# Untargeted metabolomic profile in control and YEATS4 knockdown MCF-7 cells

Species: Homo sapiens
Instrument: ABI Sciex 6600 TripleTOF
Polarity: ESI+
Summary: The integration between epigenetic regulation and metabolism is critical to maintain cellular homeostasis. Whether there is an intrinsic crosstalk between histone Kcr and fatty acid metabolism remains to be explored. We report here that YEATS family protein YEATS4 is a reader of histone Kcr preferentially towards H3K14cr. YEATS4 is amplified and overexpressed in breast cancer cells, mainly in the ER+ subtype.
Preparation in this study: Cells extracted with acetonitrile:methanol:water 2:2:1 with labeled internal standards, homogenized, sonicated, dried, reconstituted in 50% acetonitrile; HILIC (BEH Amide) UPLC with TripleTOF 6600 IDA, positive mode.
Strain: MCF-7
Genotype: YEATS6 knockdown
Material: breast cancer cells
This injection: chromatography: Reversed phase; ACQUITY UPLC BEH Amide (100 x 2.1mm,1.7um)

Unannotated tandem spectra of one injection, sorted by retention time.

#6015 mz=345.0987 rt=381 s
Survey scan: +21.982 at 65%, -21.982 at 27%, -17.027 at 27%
**s (above 50% of base peak)** 181.9918; 345.0986; 310.0603
**m (10-50%)** 178.9935; 199.0225; 152.0379; 165.9978; 168.0156; 185.1048; 196.0321; 252.0536; 279.0716; 283.0392; 300.0702; 328.0854; 85.0277; 87.0351; 88.0753; 98.9860; 126.0347; 127.0876; 129.0981; 130.9072; 150.9896; 154.9876; 155.8707; 165.7915; 166.9934; 173.0995; 175.0519; 196.9225; 197.9829; 209.9949; 212.0138; 216.0518; 225.0236

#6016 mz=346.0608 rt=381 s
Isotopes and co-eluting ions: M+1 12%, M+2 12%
**s (above 50% of base peak)** 70.0667
**m (10-50%)** 171.1156; 199.9733; 217.0052; 245.1205; 98.9902; 173.0163; 227.0266; 249.1170; 301.0277; 74.0606; 84.0457; 116.0742; 148.0699; 155.9830; 163.0828; 167.9992; 181.0432; 181.9956; 183.0151; 209.0184; 225.0194; 256.0565; 268.0657; 283.0202; 302.0674; 311.0559; 312.0605; 328.1719
**w (below 10%)** 153.1003; 158.0963; 159.0839; 166.0014; 169.0172; 170.0529; 171.0109

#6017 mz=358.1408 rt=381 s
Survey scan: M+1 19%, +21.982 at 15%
**s (above 50% of base peak)** 104.1109; 184.0794
**m (10-50%)** 86.0989; 125.0034; 358.1401
**w (below 10%)** 70.0667; 175.0668; 340.1250; 60.0828; 101.0238; 166.0684; 181.0318; 341.1028; 71.0726; 75.0459; 119.0409; 217.0011; 229.1597

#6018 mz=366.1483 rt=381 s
**s (above 50% of base peak)** 220.0717; 130.0532; 76.0218; 117.0423; 84.0457; 91.0236; 202.0655
**m (10-50%)** 59.0632; 116.0167; 162.0257; 184.0833; 306.1012; 112.0429; 134.0306; 171.0807; 179.0537; 219.0534; 358.1215; 129.0758; 131.0471; 145.0297; 149.0943; 156.0813; 163.0470; 168.0101; 170.0840; 173.0311; 178.1090; 181.0488; 186.0160; 199.0522; 203.0616; 204.0581; 222.1929; 229.0895; 233.0588

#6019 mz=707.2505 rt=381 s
**s (above 50% of base peak)** 365.1207
**w (below 10%)** 366.1311; 400.0611

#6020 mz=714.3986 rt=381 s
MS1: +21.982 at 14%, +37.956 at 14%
**s (above 50% of base peak)** 365.1234
**m (10-50%)** 454.2509; 567.3354; 340.1949; 441.2292; 550.3029; 126.0015; 155.1276; 160.0603; 177.9590; 183.1463; 216.1076; 255.7125; 261.1686; 326.1333; 339.7544; 362.7480; 372.1063; 379.7851; 390.6693; 406.0057; 407.0372; 414.4854; 465.7741; 484.2769; 504.2410; 509.6201; 534.1762; 534.6083; 536.1399; 539.3597; 549.3011; 559.0276; 560.2078; 560.3276; 568.2328

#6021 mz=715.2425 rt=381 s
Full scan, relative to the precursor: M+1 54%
**s (above 50% of base peak)** 715.2388
**m (10-50%)** 455.2639
**w (below 10%)** 340.1975; 496.1350; 535.1608; 551.3188; 567.3354; 89.9301; 146.0792; 222.1992; 228.1248; 229.9198; 230.7794; 253.0161; 261.0937; 310.1518; 346.3294; 347.7038; 365.1315; 393.0200; 411.2329; 437.9791; 451.2068; 452.9698; 476.9842; 480.1755; 493.0533; 506.9903; 517.1829; 525.3682; 568.2899; 578.6250; 581.8275; 590.8146; 595.7919; 670.3598

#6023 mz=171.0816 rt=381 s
**s (above 50% of base peak)** 125.0914
**m (10-50%)** 84.0650; 83.0655; 97.0783; 124.0953; 96.0743; 98.0834; 110.0835; 55.0573; 69.0564; 72.0474; 81.0452; 82.0516; 95.0604
**w (below 10%)** 41.0388; 42.0370; 46.0693; 57.0543; 67.0530; 68.0533; 71.0726; 93.0500; 107.0262; 131.0230; 136.9176; 47.0772; 118.9428; 119.8396; 122.9831; 126.0962; 127.1558; 128.9959; 129.9506; 134.0696; 139.0754; 140.1814

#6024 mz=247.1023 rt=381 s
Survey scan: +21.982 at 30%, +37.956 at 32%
**s (above 50% of base peak)** 84.0444; 136.0655; 130.0580
**m (10-50%)** 85.0874; 100.0403; 101.0295; 138.0679; 57.0596; 70.0655
**w (below 10%)** 55.0552; 56.0535; 73.0265; 88.0397; 96.0688; 102.0562; 110.9744; 113.0090; 116.0788; 123.9184; 125.0882; 128.0368; 131.9222; 140.0450; 148.0648; 171.0164; 171.9863; 176.0668; 184.0985; 152.9508; 154.0111; 156.0251; 167.0824; 168.0648; 170.0235; 173.1050; 174.1031

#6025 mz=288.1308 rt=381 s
**s (above 50% of base peak)** 110.0746; 156.0795
**m (10-50%)** 185.0474
**w (below 10%)** 70.0679; 83.0630; 173.0958; 73.0289; 84.0483; 95.0645; 104.1095; 116.0757; 139.0356; 224.1159; 57.0342; 68.0951; 71.0181; 81.0731; 93.0473; 100.0403; 101.0267; 106.0890; 110.9804; 112.0325; 120.0844; 122.0389; 124.0358; 125.0662; 129.0726; 130.0580; 136.0688; 141.0346; 151.0501; 156.9815; 174.0122; 184.0756; 187.0179

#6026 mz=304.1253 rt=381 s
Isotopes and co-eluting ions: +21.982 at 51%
**s (above 50% of base peak)** 84.0457
**w (below 10%)** 143.0848; 60.0458; 134.0485; 156.0690; 83.0655; 126.0583; 130.0564; 70.0667; 110.0746; 129.0694; 171.0826; 227.0753

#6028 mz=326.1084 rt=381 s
**s (above 50% of base peak)** 76.0230; 84.0470; 162.0257
**m (10-50%)** 116.0197; 130.0516; 144.0177; 179.0537; 142.0344
**w (below 10%)** 58.9951; 233.0631; 170.0309; 245.0677; 187.0641; 215.0532

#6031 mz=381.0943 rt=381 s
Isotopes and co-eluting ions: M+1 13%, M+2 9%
**s (above 50% of base peak)** 365.1180
**m (10-50%)** 381.0953
**w (below 10%)** 198.1174; 152.1107; 203.0575; 305.0988

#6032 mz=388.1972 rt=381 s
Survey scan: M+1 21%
**s (above 50% of base peak)** 129.0598; 115.0379; 46.0683; 111.0455
**m (10-50%)** 71.0892; 89.0633; 101.0620; 124.0608; 136.0639; 199.0819; 257.1709; 259.0946; 122.0528; 128.9145; 130.0484; 137.0591; 145.0466; 147.0729; 155.0856; 156.0602; 157.1048; 163.0649; 166.0920; 172.0268; 180.8314; 181.0677; 184.0127; 192.8203; 196.1541; 198.0878; 207.1554; 210.0682; 218.1391; 228.0272; 240.1447; 241.0363

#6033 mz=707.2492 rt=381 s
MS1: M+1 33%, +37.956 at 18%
**s (above 50% of base peak)** 365.1154

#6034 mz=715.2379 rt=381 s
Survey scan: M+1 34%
**s (above 50% of base peak)** 715.2313
**m (10-50%)** 365.1154; 455.2639
**w (below 10%)** 408.0841; 550.2897; 568.3300; 62.0895; 70.0691; 104.0808; 107.9617; 143.0949; 166.9371; 178.8318; 183.8431; 274.1212; 299.0583; 308.1108; 329.1809; 340.1794; 355.9679; 358.1641; 371.7431; 385.2273; 395.1794; 416.7115; 435.2862; 462.2443; 503.7393; 509.2521; 518.2477; 532.1221; 535.1674; 536.4490; 539.9735; 546.0419; 551.3221

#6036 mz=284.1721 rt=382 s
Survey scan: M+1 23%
**s (above 50% of base peak)** 70.0667
**m (10-50%)** 187.1160; 110.0762; 86.0976
**w (below 10%)** 100.0277; 125.0018; 126.0615; 136.0672; 146.0351; 166.0667; 266.1159; 44.0328; 83.0207; 98.0668; 98.9875; 104.1109; 111.0485; 119.8381; 122.0746; 156.0884; 170.0291; 205.8730; 208.1154; 222.1113; 225.0322; 241.0931; 277.9576; 51.9086; 52.0616; 56.9239; 57.0798; 200.0549; 201.0520; 204.0883; 204.9143; 206.2119

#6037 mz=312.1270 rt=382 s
**s (above 50% of base peak)** 78.0211; 80.0187; 81.0377; 118.0174; 146.0148; 162.0812; 166.0160; 187.1160; 254.0478; 276.1027
**m (10-50%)** 70.0679; 73.0326; 76.0243; 110.0644; 111.0781; 129.9266; 130.0532; 136.0656; 144.0363; 148.0152; 152.0415; 156.0866; 164.0373; 164.9060; 165.0252; 172.0656; 175.0818; 177.9685; 178.9974; 181.0451; 187.8261; 205.0894; 212.0774; 215.1296; 217.0550; 219.0951

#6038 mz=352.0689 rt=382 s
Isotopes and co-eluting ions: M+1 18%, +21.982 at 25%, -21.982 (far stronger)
**s (above 50% of base peak)** 223.0212; 206.0001; 289.0384; 301.0547
**m (10-50%)** 120.0059; 307.0511; 334.0615; 335.0460; 84.0470; 86.0989; 156.0656; 162.0275; 174.0216; 186.0276; 225.0406; 227.0542; 239.0571; 257.0628; 261.0461; 277.0329; 46.0664; 72.0833; 76.0108; 128.0560; 130.0516; 153.0187; 173.0404; 177.0248; 179.0575; 183.0608; 189.0357; 214.0220; 228.0825; 229.9200; 243.0611; 259.0178

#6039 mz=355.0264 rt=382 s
**s (above 50% of base peak)** 295.0063; 247.1049; 355.0273; 143.0866; 201.0958; 309.0194; 160.0657
**m (10-50%)** 70.0656; 265.0280; 236.9930; 251.0105; 97.0784; 132.0692; 169.1031; 84.0702; 99.0994; 114.0602; 116.0788; 131.0504; 141.1115; 157.1031; 205.0008; 209.0287; 219.0139; 223.0086; 229.0939; 249.0018; 258.1591; 285.9121; 293.0158
**w (below 10%)** 160.9667; 171.0697; 175.0873; 177.9947; 181.9824; 187.0834

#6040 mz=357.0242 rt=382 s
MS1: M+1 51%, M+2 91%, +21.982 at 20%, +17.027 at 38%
**s (above 50% of base peak)** 247.1026; 296.9962; 160.0639; 201.0918; 253.0095; 311.0139
**m (10-50%)** 143.0883; 70.0679; 142.0898; 84.0483; 116.0758; 152.0727; 206.9997; 267.0268; 86.0989; 98.0598; 99.0938; 101.0747; 132.0724; 169.9668; 229.1705; 298.1551
**w (below 10%)** 141.1064; 146.0606; 151.0709; 156.0726; 157.1119; 158.0540; 167.0534; 192.9707; 195.0142; 197.9652; 203.1037; 225.1334; 238.9876; 241.0102

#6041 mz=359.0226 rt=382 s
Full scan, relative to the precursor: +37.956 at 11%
**s (above 50% of base peak)** 247.1004; 313.0147; 299.0074; 359.0238; 104.1124; 143.0866; 160.0675; 201.0918; 255.0030; 269.0170
**m (10-50%)** 70.0667; 105.1157; 184.0814; 84.0728; 86.1029; 88.0397; 101.0239; 125.9937; 132.0724; 142.0780; 185.0857; 208.9901; 229.1534; 240.9906; 252.9984; 139.9502; 141.1031; 144.0616; 145.0924; 150.0517; 157.1119; 162.0687; 166.0540; 169.1068; 171.0753; 181.9919

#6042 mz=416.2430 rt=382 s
**s (above 50% of base peak)** 416.2442
**m (10-50%)** 175.1245; 269.1323; 268.1487; 101.0776; 242.1242; 286.1712
**w (below 10%)** 70.0667; 71.0880; 114.0602; 116.0743; 129.0551; 226.1277; 251.1263; 374.2132; 84.0470; 112.0936; 131.0858; 154.0653; 158.1000; 201.0938; 209.1100; 225.1439; 252.1050; 385.2412; 398.2363; 148.0665; 155.0839; 157.1119; 160.0675; 171.0845; 173.0644; 174.8420; 193.0078; 224.7729; 227.1072

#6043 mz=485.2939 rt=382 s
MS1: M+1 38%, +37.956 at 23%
**s (above 50% of base peak)** 416.2471; 339.2186; 352.0704; 240.1405; 246.1536
**m (10-50%)** 72.0844; 116.0773; 138.0646; 147.0815; 181.0508; 382.1800; 76.0280; 84.0818; 175.1283; 176.0892; 182.0905; 208.1154; 210.1620; 222.1343; 222.9876; 226.1657; 235.1274; 242.1198; 251.1353; 256.3175; 269.1299; 274.1423; 275.1950; 279.2455; 286.1237; 310.1124; 311.2196; 321.1906; 321.7046; 331.1678; 350.0139

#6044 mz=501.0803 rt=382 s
**s (above 50% of base peak)** 368.0350
**m (10-50%)** 230.1203; 209.2096; 216.1015; 355.0353; 485.2921
**w (below 10%)** 70.0667; 153.1265; 170.0988; 195.0868; 212.1081; 213.1368; 246.1227; 257.1124; 260.1862; 266.9924; 268.1625; 326.0675; 340.9213; 345.1275; 346.0576; 352.0598; 357.2233; 360.7167; 365.3384; 380.2044; 381.1559; 384.1772; 405.6888; 428.8422; 441.9825; 495.2872; 379.2213; 379.7332; 380.4565; 382.7379

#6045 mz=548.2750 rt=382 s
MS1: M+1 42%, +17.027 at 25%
**s (above 50% of base peak)** 230.1182; 368.0377
**m (10-50%)** 204.0923; 206.0606; 345.1928; 62.9151; 75.0508; 81.9804; 94.9303; 177.9760; 199.0325; 213.0917; 215.1275; 220.8898; 224.0697; 259.1151; 298.1939; 330.0307; 387.2243; 391.1640; 400.9782; 426.6535; 496.3763; 501.2130; 516.9946; 530.2793; 401.9891; 403.6928; 404.1702; 408.8909; 409.7297; 410.1707; 410.7003; 411.6778; 411.9601; 413.1733

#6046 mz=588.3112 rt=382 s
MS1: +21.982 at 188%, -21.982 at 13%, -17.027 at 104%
**s (above 50% of base peak)** 213.1306
**m (10-50%)** 385.2219; 280.1080; 281.1062; 548.3268
**w (below 10%)** 70.0691; 89.0010; 133.1535; 143.9587; 144.0717; 171.0863; 180.1084; 181.1075; 215.1440; 228.0358; 230.1182; 238.0521; 256.8938; 270.1384; 302.1310; 310.9841; 341.9366; 346.1962; 352.8619; 353.3478; 373.0858; 404.9871; 411.2075; 472.1808; 491.2452; 517.1384; 518.1840; 524.4153; 526.0999; 527.1190; 551.9726

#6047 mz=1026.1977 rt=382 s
**s (above 50% of base peak)** 719.0967
**m (10-50%)** 213.1286; 332.7733; 379.9003; 40.9489; 77.0855; 135.8525; 174.8290; 180.9430; 199.9038; 200.1185; 210.0173; 215.9838; 229.9093; 343.8989; 346.0471; 355.2021; 366.7285; 385.2054; 406.0880; 412.7450; 449.1019; 460.7711; 484.7567; 507.2437; 521.8310; 528.8983; 560.5807; 584.6447; 588.1193; 588.2625; 638.3242; 707.1400; 717.0857; 718.0720; 737.5328

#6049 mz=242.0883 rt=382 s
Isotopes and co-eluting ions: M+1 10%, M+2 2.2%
**s (above 50% of base peak)** 86.0976; 184.0833
**m (10-50%)** 166.0721; 104.1109; 137.0065; 125.0050; 71.0738; 60.0828
**w (below 10%)** 106.9957; 242.0914; 98.9777; 165.0053; 70.0691; 80.9757; 142.1668; 183.0190

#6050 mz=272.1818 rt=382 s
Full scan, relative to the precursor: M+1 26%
**s (above 50% of base peak)** 70.0656
**m (10-50%)** 116.0773; 125.0018; 123.0564; 151.0571; 168.0120; 175.1301; 179.0030; 181.9937; 184.0871; 86.0976; 104.1124; 106.9914; 112.0921; 145.9825; 166.0721; 169.0611; 180.0782; 197.9949; 213.1347; 226.0896; 255.1511
**w (below 10%)** 55.0553; 57.9410; 60.0632; 84.0818; 92.0199; 95.0508; 98.0682; 124.0358; 137.0049; 141.0730; 150.0776; 153.0760; 158.0982; 182.9962

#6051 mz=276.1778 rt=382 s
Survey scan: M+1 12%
**s (above 50% of base peak)** 175.1283; 70.0667; 74.0606
**m (10-50%)** 158.0982; 116.0773; 146.0861; 60.0578; 112.0921; 276.1798; 100.0797; 173.0977; 213.1429; 115.0877; 232.1436; 130.1013; 72.0856; 102.0946; 126.0694; 144.0835; 215.1172
**w (below 10%)** 56.0504; 84.0470; 113.0718; 114.1068; 164.0751; 198.0938; 241.1433; 259.1536; 85.0330; 86.0703; 88.0806; 97.0770; 98.0584; 110.0600; 129.1062; 133.1016

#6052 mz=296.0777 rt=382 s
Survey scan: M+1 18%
**s (above 50% of base peak)** 149.0309; 46.0655; 70.0679
**m (10-50%)** 86.0976; 87.0443; 104.1124; 112.0921; 116.0713; 146.0878; 158.1000; 175.1301; 198.0957; 57.0735; 72.0785; 76.0267; 78.0323; 84.0496; 110.9834; 115.0605; 126.0679; 130.0997; 141.0697; 147.0440; 152.1004; 173.0940; 176.0370; 190.1638; 196.1069; 199.0146; 215.0512; 222.0736; 276.1774; 222.8051; 223.7627; 223.9982; 224.1139

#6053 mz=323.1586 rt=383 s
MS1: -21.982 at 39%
**s (above 50% of base peak)** 177.0360; 130.0516
**m (10-50%)** 131.0504; 126.0568; 138.0580; 84.0457; 227.1114; 85.0394; 168.0758; 181.0735; 102.0563; 113.0344; 144.0717; 160.0159; 183.0798; 185.0475; 186.0832; 231.0657; 288.0787; 296.8073
**w (below 10%)** 74.0074; 76.0415; 92.0226; 112.0489; 129.0646; 149.0463; 150.0431; 155.0892; 156.0726; 159.0858; 169.0684; 198.0839; 242.0673; 306.0816; 120.0659; 145.9859

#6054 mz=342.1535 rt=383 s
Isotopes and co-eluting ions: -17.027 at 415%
**s (above 50% of base peak)** 70.0679; 245.1338
**m (10-50%)** 97.0327; 73.0302; 91.0398; 130.0484; 131.0440; 162.0776; 177.0323; 247.1225; 62.8950; 84.0444; 85.0355; 87.0457; 108.9995; 116.0773; 145.0535; 156.0814; 177.9760; 180.0914; 181.0754; 184.9233; 213.0445; 214.7525; 215.9631; 236.7551; 244.1402; 246.8089; 253.1079; 261.1097; 288.0835; 324.0708; 229.1534; 233.8405; 235.1683; 237.1964

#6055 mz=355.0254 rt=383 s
**s (above 50% of base peak)** 247.1004; 309.0120; 143.0900; 295.0015
**m (10-50%)** 160.0657; 201.0938; 265.0303; 251.0105; 132.0675; 70.0679; 258.1591; 157.1031; 207.0159; 296.0041; 98.0835; 99.0924; 142.0814; 187.0814; 195.9712; 205.0008; 229.0896
**w (below 10%)** 56.0525; 83.0553; 114.0587; 124.0092; 126.0631; 130.0580; 131.0472; 141.1031; 153.0621; 155.0909; 167.9683; 169.1031; 188.0862; 236.9865; 239.0093

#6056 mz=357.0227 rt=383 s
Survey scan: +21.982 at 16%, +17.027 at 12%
**s (above 50% of base peak)** 357.0241; 297.0011; 247.1004; 201.0918; 143.0849; 311.0188; 160.0675
**m (10-50%)** 267.0222; 157.1031; 206.9997; 229.1598; 355.0273; 70.0667; 102.0619; 250.9927; 253.0162; 295.0039; 298.1429; 44.0496; 84.0792; 97.0811; 129.1062; 132.0756; 141.1064; 142.0864; 152.0813; 187.0776; 197.9672; 203.1057; 209.0084; 241.0037; 244.1710; 260.1386; 281.1109; 309.0194; 311.6809

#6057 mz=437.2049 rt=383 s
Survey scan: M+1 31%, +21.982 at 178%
**s (above 50% of base peak)** 126.0568; 204.0923; 217.0902
**m (10-50%)** 216.1015; 234.1113; 138.0564; 318.1326; 70.0667; 84.0522; 87.0588; 114.0542; 120.0690; 130.0612; 143.0900; 168.0703; 186.0832; 200.0767; 203.1037; 247.1026; 311.0114; 387.2049; 60.0000; 133.0692; 136.0475; 167.0861; 171.0826; 172.0583; 175.0818; 180.0575; 185.0877; 194.0635; 199.0900; 207.0240; 207.8742; 267.0176; 297.0035

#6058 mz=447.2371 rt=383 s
**s (above 50% of base peak)** 447.2424
**m (10-50%)** 126.0568; 57.0713; 85.1030; 149.0257; 203.1638; 214.8679; 310.1866; 332.1557
**w (below 10%)** 70.0715; 71.0880; 87.0561; 88.9639; 104.9616; 110.0600; 113.0718; 126.9626; 138.0630; 171.0863; 195.0908; 214.1145; 217.0902; 233.0589; 234.1178; 235.1166; 248.0978; 253.1347; 267.1417; 269.1253; 273.1263; 283.1906; 285.0336; 296.1032; 299.3356; 314.1197; 318.1803

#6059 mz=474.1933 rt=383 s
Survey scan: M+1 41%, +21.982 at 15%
**s (above 50% of base peak)** 327.1342
**w (below 10%)** 474.1954; 345.1379

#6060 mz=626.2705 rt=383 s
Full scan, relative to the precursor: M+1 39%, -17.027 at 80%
**s (above 50% of base peak)** 327.1367; 626.2668
**m (10-50%)** 345.1641; 474.1985
**w (below 10%)** 100.0853; 151.9687; 156.0814; 156.9429; 200.9902; 221.0715; 223.0821; 257.7437; 283.0818; 330.0715; 341.1756; 348.0631; 371.1176; 468.4898; 483.2664; 528.3297; 540.8068; 545.8615; 547.2973; 547.7643; 549.2717; 582.1973; 609.2874; 617.3130; 458.7702; 460.0474; 460.9974; 463.0153; 463.2028; 467.5382; 468.0580; 476.2572
